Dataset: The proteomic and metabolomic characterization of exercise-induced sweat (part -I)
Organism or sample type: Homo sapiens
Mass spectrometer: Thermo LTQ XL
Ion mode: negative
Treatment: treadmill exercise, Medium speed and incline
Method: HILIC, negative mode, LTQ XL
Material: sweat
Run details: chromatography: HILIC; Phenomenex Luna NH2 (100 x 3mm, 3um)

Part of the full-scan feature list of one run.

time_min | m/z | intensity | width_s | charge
6.23 | 129.056 | 3.3e4 | 6 | -
6.28 | 121.030 | 3.0e4 | 4 | -
6.30 | 123.062 | 3.7e4 | 2 | -
6.32 | 166.015 | 2.8e4 | 1 | -
6.34 | 174.089 | 2.2e6 | 2 | 1
6.34 | 131.083 | 1.8e5 | 2 | -
6.34 | 349.185 | 1.4e5 | 2 | -
6.34 | 121.030 | 2.5e4 | 2 | -
6.34 | 220.094 | 1.3e5 | 2 | -
6.34 | 242.076 | 5.9e4 | 3 | -
6.36 | 123.062 | 2.7e4 | 2 | -
6.37 | 108.043 | 2.3e4 | 3 | -
6.39 | 121.030 | 3.2e4 | 7 | -
6.40 | 186.802 | 3.1e4 | 3 | -
6.41 | 175.073 | 5.5e4 | 3 | -
6.43 | 135.030 | 5.4e4 | 7 | -
6.46 | 123.062 | 2.7e4 | 1 | -
6.47 | 152.060 | 2.0e6 | 2 | -
6.47 | 146.046 | 1.8e6 | 2 | 1
6.47 | 128.036 | 1.5e5 | 3 | -
6.47 | 134.050 | 1.4e5 | 2 | -
6.47 | 191.020 | 9.2e4 | 2 | -
6.47 | 151.057 | 7.6e4 | 2 | -
6.47 | 129.056 | 4.3e4 | 21 | -
6.49 | 186.804 | 3.0e4 | 1 | -
6.50 | 166.015 | 2.4e4 | 2 | -
6.54 | 154.063 | 1.3e6 | 5 | 1
6.54 | 309.132 | 4.3e4 | 2 | -
6.54 | 222.050 | 3.9e4 | 4 | -
6.56 | 163.074 | 5.8e5 | 4 | -
6.56 | 318.144 | 3.5e4 | 3 | -
6.60 | 166.016 | 2.8e4 | 2 | -
6.61 | 137.041 | 1.6e6 | 3 | -
6.61 | 132.031 | 1.3e6 | 3 | -
6.61 | 191.020 | 4.6e4 | 2 | -
6.61 | 128.036 | 3.6e4 | 3 | -
6.61 | 292.060 | 3.0e4 | 1 | -
6.62 | 133.034 | 5.6e4 | 2 | -
6.62 | 136.039 | 4.3e4 | 1 | -
6.64 | 166.016 | 2.5e4 | 1 | -
6.65 | 121.030 | 3.1e4 | 3 | -
6.66 | 161.057 | 6.6e4 | 2 | -
6.66 | 131.047 | 3.4e4 | 2 | -
6.71 | 247.095 | 4.3e4 | 1 | -
6.72 | 128.036 | 3.8e4 | 9 | -
6.72 | 121.030 | 3.0e4 | 3 | -
6.74 | 194.928 | 4.2e5 | 2 | -
6.74 | 196.924 | 3.4e4 | 1 | -
6.75 | 164.949 | 2.7e4 | 1 | -
6.76 | 123.062 | 3.4e4 | 3 | -
6.76 | 166.015 | 2.1e4 | 2 | -
6.77 | 191.020 | 4.8e4 | 2 | -
6.81 | 129.056 | 3.8e4 | 9 | -
6.81 | 121.030 | 3.7e4 | 15 | -
6.83 | 203.068 | 3.3e4 | 1 | -
6.84 | 128.036 | 2.7e4 | 4 | -
6.85 | 166.014 | 2.8e4 | 2 | -
6.85 | 233.079 | 3.5e4 | 3 | -
6.87 | 186.796 | 2.4e4 | 2 | -
6.88 | 129.056 | 3.6e4 | 6 | -
6.91 | 166.015 | 3.0e4 | 1 | -
6.92 | 128.036 | 2.0e4 | 3 | -
6.97 | 163.074 | 3.1e4 | 1 | -
7.00 | 118.052 | 3.9e4 | 16 | -
7.02 | 166.015 | 3.0e4 | 2 | -
7.05 | 121.030 | 3.3e4 | 21 | -
7.09 | 186.801 | 2.8e4 | 2 | -
7.09 | 166.015 | 2.6e4 | 2 | -
7.12 | 186.798 | 2.8e4 | 2 | -
7.13 | 128.036 | 2.4e4 | 3 | -
7.21 | 182.110 | 2.9e4 | 1 | -
7.22 | 183.113 | 7.5e5 | 3 | -
7.22 | 173.105 | 5.1e5 | 3 | 1
7.22 | 229.119 | 3.9e5 | 3 | -
7.22 | 219.111 | 2.2e5 | 3 | -
7.23 | 247.031 | 4.0e5 | 3 | -
7.23 | 249.025 | 2.9e4 | 3 | -
7.25 | 186.815 | 3.0e4 | 3 | -
7.26 | 118.051 | 3.2e4 | 2 | -
7.26 | 137.010 | 2.3e4 | 3 | -
7.28 | 225.100 | 4.6e4 | 3 | -
7.28 | 166.015 | 3.0e4 | 7 | -
7.32 | 129.056 | 4.3e4 | 27 | -
7.36 | 118.052 | 3.8e4 | 2 | -
7.38 | 154.063 | 3.7e4 | 8 | -
7.38 | 241.095 | 6.0e4 | 5 | -
7.39 | 195.049 | 2.0e4 | 1 | -
7.41 | 186.807 | 2.9e4 | 1 | -
7.45 | 283.106 | 9.6e4 | 2 | -
7.46 | 186.808 | 2.8e4 | 4 | -
7.46 | 180.973 | 2.5e4 | 3 | -
7.47 | 128.960 | 5.0e4 | 17 | -
7.49 | 166.015 | 2.5e4 | 3 | -
7.54 | 211.084 | 4.6e4 | 3 | -
7.55 | 186.809 | 2.8e4 | 2 | -
7.61 | 186.786 | 2.3e4 | 2 | -
7.61 | 121.030 | 3.1e4 | 13 | -
7.62 | 129.056 | 3.3e4 | 21 | -
7.63 | 118.051 | 2.3e4 | 3 | -
7.65 | 186.799 | 2.4e4 | 2 | -
